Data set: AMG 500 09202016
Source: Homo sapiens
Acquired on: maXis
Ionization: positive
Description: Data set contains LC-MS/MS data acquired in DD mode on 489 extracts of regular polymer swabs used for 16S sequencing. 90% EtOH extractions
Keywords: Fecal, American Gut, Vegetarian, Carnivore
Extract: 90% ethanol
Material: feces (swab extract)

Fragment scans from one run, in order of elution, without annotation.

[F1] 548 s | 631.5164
135.1134, int 2
171.1388, int 27
172.1410, int 3
199.1355, int 2
199.1689, int 24
227.2001, int 89
228.2025, int 18
255.2324, int 100
256.2359, int 15
257.2361, int 2
283.2666, int 16
311.2946, int 33
312.2993, int 8
355.2679, int 3
629.4299, int 3

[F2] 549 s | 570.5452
81.0683, int 10
95.0843, int 13
97.1011, int 6
109.1025, int 5
240.2714, int 4
254.2847, int 13
266.2838, int 27
267.2865, int 8
268.2653, int 7
284.2957, int 57
285.2972, int 13
286.2756, int 4
298.3100, int 5
302.3091, int 7
326.3030, int 4
534.5266, int 22
535.5322, int 8
550.5215, int 7
552.5356, int 100
553.5391, int 32
554.5431, int 5
570.5465, int 87

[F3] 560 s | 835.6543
199.1699, int 6
227.2013, int 100
228.2047, int 15
255.2325, int 47
256.2368, int 7
283.2640, int 100
284.2676, int 18
311.2940, int 3

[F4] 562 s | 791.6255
227.2006, int 100
228.2040, int 14
255.2316, int 75
256.2352, int 10
283.2632, int 98
284.2669, int 18
285.2692, int 2

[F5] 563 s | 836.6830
199.1714, int 2
227.2010, int 27
228.2037, int 4
255.2324, int 11
256.2354, int 3
283.2635, int 19
284.2649, int 4
309.2788, int 2
310.2879, int 2
311.2973, int 2
312.2940, int 1
834.6678, int 3
836.6829, int 100

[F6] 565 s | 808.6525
109.1014, int 4
123.1207, int 2
133.0865, int 2
199.1689, int 28
200.1721, int 3
227.2006, int 95
228.2039, int 16
230.2110, int 2
255.2330, int 59
256.2360, int 15
283.2639, int 100
284.2712, int 11
311.2948, int 32
312.2945, int 6
313.2986, int 4
359.2773, int 2
557.3694, int 5
804.6955, int 11
805.6933, int 11
806.6354, int 2
806.7075, int 4
808.6533, int 71

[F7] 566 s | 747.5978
199.1723, int 2
227.2004, int 100
228.2057, int 10
255.2321, int 46
256.2361, int 8
283.2633, int 88
284.2672, int 12
311.2942, int 3

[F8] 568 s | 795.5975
227.1995, int 4
228.2044, int 3
255.2319, int 1
283.2615, int 2
284.2737, int 1
309.2799, int 1
310.2884, int 1
311.3039, int 1
513.3426, int 1
791.6409, int 1
792.6581, int 6
793.6690, int 3
795.5980, int 100

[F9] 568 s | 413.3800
91.0544, int 6
95.0874, int 5
97.0634, int 11
97.0991, int 8
98.0686, int 4
107.0846, int 5
109.0632, int 18
110.0679, int 4
132.0958, int 6
136.1122, int 6
145.1023, int 5
173.1335, int 4
177.1297, int 6
188.1324, int 4
207.0400, int 5
213.1618, int 8
285.2617, int 8
340.3047, int 4
360.2487, int 6
396.3678, int 7
411.3638, int 4
413.3770, int 100

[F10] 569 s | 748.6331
95.0858, int 1
168.9982, int 1
199.1706, int 2
201.1581, int 1
227.1995, int 19
228.2024, int 1
230.1952, int 1
244.1110, int 1
251.8144, int 1
255.2329, int 14
256.2322, int 3
283.2639, int 29
284.2658, int 4
285.8918, int 1
299.1060, int 1
309.2810, int 1
311.2971, int 3
313.0959, int 1
359.2807, int 1
416.3151, int 1
604.5619, int 1
748.6331, int 100

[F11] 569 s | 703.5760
85.1015, int 2
109.1016, int 3
227.2015, int 92
228.2059, int 9
255.2320, int 61
256.2368, int 13
283.2638, int 100
284.2655, int 16
309.2819, int 2
311.2955, int 2

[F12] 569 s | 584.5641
85.0994, int 5
97.1020, int 4
109.1004, int 5
114.0894, int 5
123.1158, int 10
128.1029, int 5
221.2320, int 4
268.2647, int 6
268.3018, int 5
280.3029, int 17
281.3092, int 5
284.2965, int 7
298.3093, int 34
299.3175, int 14
316.3185, int 7
498.4294, int 5
548.5358, int 17
549.5624, int 5
566.5538, int 100
567.5607, int 30
568.5858, int 6
584.5621, int 68

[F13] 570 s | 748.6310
89.0566, int 1
171.1347, int 2
172.1163, int 1
227.1439, int 1
227.2009, int 36
228.1998, int 6
230.1199, int 2
255.2320, int 11
258.1935, int 1
283.2647, int 26
309.2798, int 12
311.3086, int 2
312.3050, int 1
337.3146, int 1
339.3228, int 1
371.3284, int 1
419.2827, int 1
560.4067, int 2
701.4838, int 1
746.0146, int 1
746.6154, int 2
748.6331, int 100

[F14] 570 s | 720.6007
95.0847, int 4
115.0795, int 3
133.0992, int 3
199.1716, int 10
200.1192, int 2
227.1995, int 100
228.2050, int 14
230.1719, int 3
255.2332, int 31
256.2349, int 4
283.2646, int 84
284.2679, int 20
311.2942, int 8
312.3008, int 2
415.8307, int 3
418.7906, int 2
469.2960, int 3
525.3684, int 4
627.0179, int 3
700.5790, int 2
718.5975, int 3
720.6039, int 47

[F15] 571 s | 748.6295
80.0482, int 3
81.0684, int 3
95.0846, int 2
135.1127, int 2
199.1692, int 3
227.2007, int 100
228.1750, int 2
228.2014, int 17
255.2337, int 21
283.2610, int 36
284.2607, int 7
309.2779, int 58
310.2849, int 15
311.2894, int 4
443.2885, int 2
469.3130, int 6
551.3753, int 4
581.8408, int 2
585.3070, int 2
745.4330, int 3
746.6160, int 19
748.6321, int 100

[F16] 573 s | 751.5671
148.0657, int 1
171.9888, int 1
178.1246, int 1
227.2010, int 1
228.2077, int 1
229.2085, int 1
255.2278, int 3
283.2628, int 4
284.2607, int 2
301.1899, int 1
307.2753, int 1
310.2803, int 1
469.3150, int 1
470.3148, int 1
681.7518, int 1
684.3521, int 1
747.6505, int 1
748.4965, int 2
748.6255, int 11
749.4446, int 1
749.6350, int 6
751.5679, int 100

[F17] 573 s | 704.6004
171.1396, int 5
199.1635, int 4
227.1981, int 38
228.1991, int 15
232.1303, int 4
233.0359, int 5
255.2336, int 16
271.2274, int 7
283.2628, int 35
283.3045, int 6
284.2642, int 13
291.2177, int 4
292.3007, int 4
293.1167, int 4
309.2772, int 25
311.2968, int 5
330.1287, int 4
380.2966, int 4
649.5909, int 4
688.7009, int 4
701.4780, int 5
704.5986, int 100

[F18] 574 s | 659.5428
81.0697, int 3
85.0983, int 5
109.1022, int 4
133.0990, int 4
160.1141, int 3
183.1745, int 4
199.1663, int 11
227.1991, int 76
228.2052, int 27
229.2122, int 4
255.2315, int 42
270.1817, int 4
283.2648, int 100
284.2656, int 17
285.2680, int 3
309.2866, int 7
311.3009, int 7
312.3058, int 4
414.4049, int 3
621.4930, int 3
656.5647, int 8
657.3495, int 6

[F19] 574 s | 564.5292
111.1172, int 3
120.0826, int 2
121.0938, int 4
149.1364, int 3
234.2145, int 2
252.2649, int 15
262.2487, int 3
264.1896, int 3
264.2665, int 100
265.2700, int 23
282.2818, int 19
283.2845, int 5
284.2891, int 2
310.3063, int 7
353.2830, int 2
516.5139, int 6
528.5161, int 11
546.4623, int 3
546.5212, int 44
547.5237, int 15
548.5319, int 3
562.3207, int 3

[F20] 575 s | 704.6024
87.0414, int 8
189.1608, int 8
227.1987, int 100
228.2057, int 36
271.2227, int 7
283.2570, int 37
284.2607, int 8
309.2786, int 69
310.2867, int 29
333.8546, int 8
425.2913, int 16
438.3415, int 7
438.3711, int 10
507.3617, int 8
580.3792, int 6
633.4080, int 7
662.5474, int 7
663.5466, int 7
701.4791, int 8
702.5948, int 12
702.9620, int 11
704.6001, int 47

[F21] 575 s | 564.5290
81.0677, int 8
82.0648, int 5
136.1233, int 8
147.1184, int 5
177.1296, int 6
253.2692, int 6
255.2061, int 6
264.2671, int 100
265.2718, int 31
266.2723, int 6
282.2778, int 18
304.2733, int 6
310.3066, int 14
516.5049, int 8
528.5025, int 9
546.5267, int 29
548.5120, int 6
561.3271, int 11
561.3824, int 11
561.5237, int 6
562.3281, int 7
562.5056, int 6

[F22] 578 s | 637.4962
81.0705, int 2
133.0865, int 2
227.1948, int 1
228.2027, int 2
283.2583, int 1
311.2909, int 1
312.3006, int 2
339.3173, int 1
357.2784, int 1
381.3204, int 3
399.3343, int 1
404.8223, int 1
509.2451, int 1
531.6981, int 2
587.9505, int 2
603.4286, int 2
621.5027, int 1
632.1512, int 1
634.5474, int 2
635.3812, int 1
635.5391, int 1
637.4967, int 100

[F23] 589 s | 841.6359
227.2019, int 1
255.2265, int 1
283.2625, int 1
284.2628, int 1
312.3023, int 1
837.6787, int 9
838.6880, int 8
839.6855, int 3
841.6362, int 100

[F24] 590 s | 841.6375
227.1987, int 1
255.2341, int 1
283.2603, int 1
284.2644, int 1
312.2990, int 1
837.6760, int 6
838.6830, int 6
839.6905, int 1
841.6370, int 100

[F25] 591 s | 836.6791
89.0579, int 2
139.0705, int 3
157.1178, int 2
193.1581, int 2
227.1991, int 72
228.2037, int 15
255.2292, int 40
256.2352, int 8
283.2610, int 35
284.2669, int 6
309.2746, int 2
311.2964, int 77
312.2984, int 18
377.2960, int 3
443.3888, int 3
553.3997, int 3
613.4350, int 3
619.7100, int 3
776.1268, int 3
832.7239, int 5
833.7196, int 3
836.6807, int 100

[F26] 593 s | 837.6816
89.0592, int 2
149.8728, int 3
199.1719, int 2
227.2003, int 45
228.2015, int 6
255.2328, int 19
256.2388, int 6
283.2229, int 4
283.2632, int 9
284.2655, int 3
311.2946, int 31
312.2955, int 13
359.2982, int 3
459.3768, int 2
473.2198, int 2
479.4207, int 2
554.4027, int 2
558.3781, int 2
641.4610, int 5
815.7746, int 2
835.5453, int 2
837.6760, int 100

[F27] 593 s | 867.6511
140.0182, int 2
160.9815, int 2
212.7660, int 2
214.1593, int 2
227.1980, int 2
255.2333, int 5
256.2376, int 3
284.2487, int 2
309.2791, int 4
310.2806, int 1
311.2886, int 6
332.2336, int 1
351.1962, int 2
357.1735, int 2
452.3219, int 2
559.3764, int 1
586.4012, int 2
737.0213, int 2
863.7034, int 6
864.7153, int 17
865.7128, int 13
867.6504, int 100

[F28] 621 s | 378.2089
141.0013, int 7
163.0304, int 11
179.0549, int 9
196.8793, int 10
226.8885, int 11
241.0500, int 9
243.0683, int 8
255.0656, int 12
281.0959, int 8
283.0970, int 8
291.1278, int 8
292.8706, int 9
331.2191, int 8
331.8626, int 11
332.8212, int 8
333.1680, int 16
335.1646, int 65
336.1684, int 30
336.8035, int 8
353.1819, int 21
355.1945, int 100
356.1951, int 25

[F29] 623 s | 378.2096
127.9923, int 5
138.9843, int 4
164.9983, int 13
167.9874, int 6
175.0204, int 4
306.8517, int 6
315.1396, int 5
322.6747, int 4
332.8212, int 4
333.1511, int 6
334.1608, int 5
335.1673, int 39
336.1742, int 9
336.8023, int 4
337.1789, int 11
353.1830, int 8
353.2175, int 4
354.1807, int 6
354.7957, int 5
355.1922, int 100
356.1932, int 13
375.2172, int 4

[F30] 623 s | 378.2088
111.8679, int 12
151.9913, int 15
155.0163, int 15
165.0334, int 24
184.9905, int 14
204.9466, int 11
271.0930, int 10
283.1076, int 10
307.1349, int 12
314.8513, int 15
328.7311, int 10
330.8722, int 15
333.1636, int 11
335.1676, int 76
336.1638, int 15
336.8122, int 13
348.8605, int 13
353.1679, int 18
353.2024, int 15
354.2003, int 13
355.1921, int 100
356.1942, int 46

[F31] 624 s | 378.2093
126.9837, int 7
138.9862, int 9
143.8579, int 7
162.9699, int 9
180.9935, int 12
218.8018, int 10
227.2005, int 8
246.8130, int 8
261.0388, int 8
276.8734, int 7
314.1467, int 10
318.7847, int 8
329.8216, int 10
330.8258, int 7
331.1311, int 7
334.1518, int 9
335.1664, int 37
336.1685, int 14
337.1843, int 21
353.1953, int 12
355.1918, int 100
356.1948, int 26

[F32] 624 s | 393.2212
83.0229, int 10
139.9888, int 10
144.9165, int 8
151.0309, int 13
159.9747, int 9
168.9728, int 8
219.0825, int 8
245.8175, int 9
249.0601, int 9
253.0728, int 14
287.3500, int 9
307.1383, int 19
309.1469, int 8
318.3552, int 9
327.1621, int 10
329.1806, int 39
330.1846, int 14
347.1885, int 100
365.1979, int 21
369.1695, int 10
370.2088, int 21
372.1972, int 10

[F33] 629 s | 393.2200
149.0226, int 30
153.0024, int 10
226.8934, int 10
227.0353, int 20
249.0814, int 10
257.1261, int 10
271.0966, int 11
275.0904, int 10
307.1370, int 11
323.1350, int 12
325.1442, int 16
327.1686, int 13
329.1751, int 36
330.1738, int 11
345.1718, int 16
347.1866, int 100
348.1918, int 12
348.8994, int 11
361.6767, int 11
363.2007, int 10
365.1976, int 30
370.1980, int 10

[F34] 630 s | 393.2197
93.0677, int 13
141.9584, int 13
146.9765, int 16
149.0231, int 20
179.0054, int 13
211.0206, int 15
223.0607, int 18
229.0531, int 15
254.9005, int 13
307.1369, int 19
308.8672, int 13
309.1479, int 15
323.1340, int 15
327.1601, int 38
329.1809, int 24
347.1899, int 100
348.1900, int 57
354.1045, int 13
354.3358, int 13
360.3089, int 12
365.1976, int 56
367.1956, int 20

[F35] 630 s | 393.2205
149.0204, int 17
167.0294, int 14
174.0303, int 10
226.8952, int 11
244.9039, int 9
263.0900, int 9
269.0845, int 12
272.8820, int 8
279.1117, int 10
281.1176, int 8
309.1503, int 14
320.1172, int 8
325.1559, int 19
329.1790, int 37
330.8611, int 12
347.1874, int 100
348.1927, int 24
363.1978, int 13
365.1906, int 40
367.7963, int 9
370.1994, int 12
371.1849, int 19

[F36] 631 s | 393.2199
140.9963, int 9
142.9742, int 7
149.0244, int 11
155.9886, int 6
156.9949, int 12
193.0725, int 8
215.7916, int 7
217.0134, int 9
325.1537, int 6
327.1647, int 11
329.1772, int 43
330.1823, int 9
345.8576, int 6
346.2033, int 6
347.1889, int 100
348.1933, int 26
348.8759, int 13
353.1964, int 10
355.1943, int 7
365.2002, int 28
370.2021, int 7
371.1946, int 13

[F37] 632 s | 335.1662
85.1007, int 12
155.0162, int 12
167.0205, int 11
241.8754, int 12
249.8631, int 11
253.8754, int 20
264.8895, int 17
266.0208, int 11
270.0748, int 11
282.8853, int 14
283.8810, int 13
286.8830, int 24
287.8829, int 16
289.8751, int 19
292.8437, int 12
304.3559, int 14
309.1326, int 19
314.1359, int 19
321.8544, int 12
332.1509, int 14
333.1538, int 50
335.1702, int 100

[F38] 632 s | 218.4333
83.0858, int 100
97.9679, int 45
100.9677, int 53
102.9678, int 41
113.9621, int 66
114.9738, int 34
120.0162, int 59
129.0245, int 50
136.9489, int 39
148.9729, int 51
154.9926, int 72
155.1401, int 34
160.0244, int 42
176.9834, int 91
184.9538, int 34
192.9527, int 43
197.8758, int 36
204.9476, int 63
205.9989, int 46
212.9836, int 43
213.8890, int 38
215.9048, int 51

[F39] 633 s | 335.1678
140.9990, int 16
152.9691, int 15
152.9962, int 21
159.9652, int 14
164.9975, int 15
166.0108, int 22
172.8759, int 16
198.0006, int 16
198.8583, int 14
226.8871, int 38
235.0601, int 15
281.8788, int 35
282.8806, int 28
287.8828, int 15
288.8413, int 19
289.8755, int 29
292.9353, int 14
309.1359, int 23
310.8965, int 15
333.1494, int 62
333.2902, int 17
335.1644, int 100

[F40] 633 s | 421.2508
130.9807, int 17
134.9744, int 18
207.0799, int 26
211.0096, int 20
212.0647, int 15
213.8848, int 19
232.8521, int 18
255.8452, int 15
268.9158, int 16
326.8112, int 18
333.1522, int 19
337.1893, int 32
353.1924, int 24
354.8093, int 32
355.1953, int 94
357.2077, int 70
363.8398, int 17
371.3196, int 18
375.2239, int 100
375.7058, int 16
388.3641, int 18
393.2313, int 62

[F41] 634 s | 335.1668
127.9922, int 20
170.0424, int 13
179.0512, int 15
185.9884, int 17
219.8768, int 14
226.8967, int 26
253.8863, int 20
258.9008, int 13
273.8741, int 17
281.8750, int 36
282.8835, int 40
286.8795, int 32
288.8797, int 14
289.8776, int 25
291.1252, int 23
306.8499, int 15
307.8846, int 23
309.1385, int 30
309.8735, int 27
314.1387, int 31
333.1573, int 68
335.1638, int 100

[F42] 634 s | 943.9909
161.0222, int 11
255.0859, int 14
290.8060, int 11
318.7913, int 11
334.8021, int 12
336.7946, int 12
350.8696, int 11
373.9444, int 13
419.0633, int 12
481.0188, int 11
509.7211, int 11
652.1564, int 10
711.8480, int 16
764.6614, int 10
807.2567, int 10
824.2512, int 12
831.4415, int 11
859.8381, int 19
868.1351, int 12
895.8597, int 11
917.2728, int 11
943.9923, int 100

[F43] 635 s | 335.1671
148.9804, int 13
160.9826, int 15
163.8853, int 20
168.9963, int 24
180.8911, int 17
181.8799, int 12
203.0240, int 15
204.8463, int 13
216.0518, int 12
221.8841, int 13
226.8940, int 53
227.1960, int 17
248.8487, int 16
251.8893, int 13
254.8893, int 13
259.8776, int 17
282.8802, int 26
286.8815, int 34
291.1237, int 14
295.1119, int 14
333.1638, int 36
335.1661, int 100

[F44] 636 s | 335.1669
136.0652, int 14
149.9760, int 14
151.0206, int 16
153.0254, int 19
165.0360, int 13
179.0522, int 13
192.0616, int 15
208.8792, int 17
214.0434, int 21
223.1612, int 15
226.8918, int 19
228.8667, int 17
242.0716, int 14
251.8427, int 13
254.8867, int 17
255.0853, int 18
276.8356, int 15
292.9068, int 18
308.8120, int 27
309.8690, int 19
333.1518, int 59
335.1653, int 100

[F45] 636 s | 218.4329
81.0683, int 20
88.9495, int 26
97.9696, int 23
112.9646, int 18
113.1272, int 21
113.9618, int 65
114.9837, int 18
119.9515, int 28
131.9734, int 81
134.9896, int 19
142.9655, int 28
147.9713, int 26
148.9999, int 22
149.9940, int 31
150.0155, int 22
159.9736, int 26
175.0943, int 25
194.9403, int 9
194.9968, int 100
195.9840, int 22
211.0121, int 18
213.8880, int 17

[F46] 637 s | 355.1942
150.9801, int 17
153.0005, int 16
163.0179, int 21
208.8371, int 16
209.9429, int 18
236.9984, int 19
237.8179, int 16
243.8562, int 17
257.8848, int 18
260.8509, int 19
276.8464, int 16
278.8490, int 19
285.8661, int 17
301.8671, int 23
328.8394, int 17
329.8595, int 18
331.8591, int 100
332.8537, int 24
342.8450, int 20
348.1989, int 17
351.1924, int 17
353.1682, int 23

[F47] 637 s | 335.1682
138.9840, int 33
168.9994, int 22
179.8779, int 38
198.9000, int 23
199.0190, int 35
215.0835, int 22
217.0372, int 30
226.8987, int 42
227.1932, int 37
253.8798, int 31
268.8762, int 27
282.8762, int 35
289.8812, int 36
291.1353, int 22
296.8490, int 29
299.8377, int 24
309.8692, int 42
313.1501, int 22
314.1391, int 32
332.8760, int 31
333.1480, int 48
335.1671, int 100

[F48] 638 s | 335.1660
133.0831, int 14
151.9929, int 13
189.0444, int 14
208.8819, int 15
219.8794, int 32
224.8847, int 13
226.8949, int 39
227.1998, int 21
248.8509, int 14
271.8630, int 16
275.2116, int 12
281.8744, int 26
282.8826, int 30
286.8787, int 29
288.8715, int 15
291.1221, int 15
309.1383, int 15
309.8752, int 21
310.8709, int 15
311.8606, int 18
333.1533, int 34
335.1677, int 100

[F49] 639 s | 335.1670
141.0011, int 16
157.9980, int 24
162.8760, int 16
165.0003, int 26
195.0107, int 20
208.8828, int 28
213.0352, int 20
232.8472, int 20
235.0959, int 17
239.0753, int 21
243.0606, int 21
251.0058, int 16
255.0595, int 17
267.0854, int 23
269.0836, int 16
271.0941, int 19
276.0793, int 17
292.8854, int 18
321.8377, int 16
331.1382, int 16
333.1753, int 23
335.1642, int 100

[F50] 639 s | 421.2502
126.9791, int 10
147.9960, int 12
154.9819, int 12
166.9989, int 10
175.0059, int 12
190.9973, int 24
219.8710, int 11
277.0927, int 10
313.1465, int 17
331.2157, int 17
333.1626, int 20
336.1744, int 11
353.1794, int 16
355.1939, int 92
356.1888, int 14
357.2061, int 64
375.2203, int 100
376.2157, int 17
382.2208, int 10
390.1501, int 10
392.2812, int 14
393.2270, int 27

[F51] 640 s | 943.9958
185.0479, int 9
189.8745, int 13
192.9144, int 9
246.0237, int 13
253.8870, int 13
286.9624, int 11
293.8980, int 11
315.8234, int 12
318.7941, int 12
336.7651, int 14
338.7134, int 12
362.9048, int 12
443.1292, int 11
647.5211, int 11
651.3534, int 12
663.9692, int 11
677.9783, int 11
799.4468, int 12
863.6639, int 17
876.9377, int 9
896.8444, int 13
943.9937, int 100

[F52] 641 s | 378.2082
116.9604, int 6
151.9949, int 8
164.9989, int 8
169.0286, int 7
179.0108, int 7
187.0063, int 6
189.0353, int 6
203.0527, int 6
283.1189, int 6
331.1398, int 13
332.8672, int 6
333.1524, int 12
334.1601, int 9
335.1650, int 38
336.1664, int 17
337.1813, int 13
353.1798, int 25
354.1899, int 6
355.1917, int 100
356.1933, int 27
357.2003, int 10
376.1974, int 7

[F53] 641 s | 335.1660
79.0513, int 12
113.9715, int 9
150.9812, int 9
159.9780, int 12
181.0342, int 11
201.0159, int 10
201.8620, int 17
208.8828, int 14
227.0455, int 9
227.8948, int 11
237.0367, int 11
253.8585, int 9
255.8804, int 9
264.9438, int 12
266.8650, int 16
282.8829, int 20
284.8744, int 14
294.8600, int 9
308.8593, int 11
330.8904, int 13
333.1546, int 24
335.1667, int 100

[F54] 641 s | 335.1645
127.8601, int 12
151.9901, int 16
152.9991, int 15
163.0183, int 12
178.9943, int 12
180.8857, int 18
201.0281, int 14
212.0291, int 12
225.8778, int 14
237.8890, int 17
248.0645, int 15
253.8779, int 14
271.8675, int 15
281.0988, int 17
281.8819, int 16
286.8773, int 47
309.1385, int 24
309.3608, int 14
309.8669, int 24
320.3251, int 13
333.1560, int 55
335.1652, int 100

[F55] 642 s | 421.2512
138.9810, int 17
146.9946, int 12
194.0371, int 13
216.0308, int 12
274.0420, int 16
282.2038, int 15
295.1313, int 13
333.1553, int 13
336.7851, int 13
337.1859, int 18
351.1819, int 16
353.1959, int 14
355.1949, int 81
357.2038, int 18
359.8459, int 14
366.3382, int 20
375.2139, int 100
376.2187, int 17
380.8160, int 14
381.0801, int 12
391.3392, int 13
393.2332, int 38

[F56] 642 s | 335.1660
113.9756, int 15
138.9827, int 23
143.9529, int 19
159.9761, int 16
165.0348, int 17
181.0112, int 19
189.8721, int 25
190.9969, int 19
198.9016, int 18
200.0161, int 25
206.8681, int 25
226.8956, int 36
227.0432, int 22
227.2017, int 30
243.0649, int 16
257.8944, int 17
275.0708, int 17
289.8745, int 26
290.8826, int 21
301.8908, int 16
333.1514, int 100
335.1671, int 79

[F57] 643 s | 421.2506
138.9820, int 17
144.9587, int 12
159.9689, int 20
165.0163, int 12
175.0140, int 12
179.0121, int 18
188.9984, int 16
193.0350, int 15
249.0445, int 14
304.8667, int 12
331.2216, int 17
353.1686, int 16
353.1939, int 18
354.1784, int 17
355.1917, int 66
356.2014, int 19
357.2057, int 72
375.2159, int 100
375.9081, int 16
376.2195, int 15
387.8258, int 15
392.6665, int 12

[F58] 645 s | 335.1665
127.9887, int 17
146.9876, int 15
164.9892, int 14
165.0376, int 26
184.0255, int 16
188.8606, int 13
189.0447, int 16
208.8846, int 14
214.0446, int 26
216.0068, int 19
227.2016, int 35
246.8171, int 16
248.8217, int 14
248.8490, int 27
265.8691, int 14
282.8807, int 39
285.8957, int 16
291.1234, int 27
309.8787, int 15
319.8370, int 14
333.1485, int 31
335.1675, int 100

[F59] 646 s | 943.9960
141.0674, int 16
152.9740, int 18
277.9015, int 14
282.8840, int 25
336.0146, int 16
346.9625, int 14
387.1657, int 19
409.9938, int 14
467.0092, int 14
474.7816, int 14
476.6964, int 20
514.6660, int 15
536.4662, int 15
588.5687, int 23
606.4589, int 15
622.6173, int 20
631.2710, int 17
671.4688, int 17
804.1442, int 22
813.8329, int 19
904.9561, int 19
943.9938, int 100

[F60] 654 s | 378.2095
134.9875, int 5
155.0098, int 6
165.9732, int 7
180.9899, int 6
188.0287, int 5
201.0251, int 7
211.0083, int 6
218.0817, int 5
227.2013, int 7
270.0906, int 5
331.8569, int 5
333.1478, int 8
333.1805, int 6
335.1660, int 45
336.1759, int 12
337.1768, int 6
351.1668, int 6
353.1977, int 16
354.1973, int 9
355.1938, int 100
356.1973, int 22
357.2054, int 7
